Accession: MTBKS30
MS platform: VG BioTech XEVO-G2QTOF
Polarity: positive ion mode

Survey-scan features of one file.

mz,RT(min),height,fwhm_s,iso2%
158.964,4.47,6.8e2,1,-
626.287,4.47,6.5e2,1,-
314.140,4.47,5.9e2,1,-
193.158,4.48,7.4e2,1,-
485.255,4.48,5.9e2,1,-
439.284,4.48,7.9e2,2,-
459.306,4.48,5.6e2,2,-
610.314,4.48,8.2e2,1,-
711.272,4.48,9.6e2,3,-
423.289,4.49,5.9e2,1,-
549.219,4.49,5.7e2,1,-
207.137,4.49,5.5e2,6,-
175.148,4.49,1.8e3,5,-
303.227,4.49,7.3e2,1,-
583.223,4.49,1.0e3,2,-
137.096,4.49,8.4e2,3,-
201.163,4.49,6.6e2,8,-
457.297,4.49,6.5e2,2,-
933.286,4.49,8.0e2,0,-
133.101,4.49,1.8e3,2,-
303.233,4.49,7.7e2,1,-
933.236,4.49,5.5e2,1,-
590.289,4.50,9.4e2,2,-
564.306,4.50,5.5e2,2,-
192.146,4.50,7.2e2,6,-
576.316,4.50,1.8e3,0,-
303.227,4.51,6.6e2,1,-
209.153,4.51,1.7e3,2,-
577.291,4.51,1.3e3,1,-
622.288,4.51,5.7e2,2,-
577.308,4.51,1.7e3,1,-
610.286,4.51,1.2e3,1,-
621.272,4.51,1.2e3,2,-
591.288,4.51,8.6e2,1,-
787.218,4.51,7.3e2,1,-
373.232,4.51,6.9e2,1,-
441.298,4.51,6.3e2,5,-
133.102,4.52,1.1e3,1,-
622.266,4.52,7.4e2,1,-
610.303,4.52,1.4e3,3,14
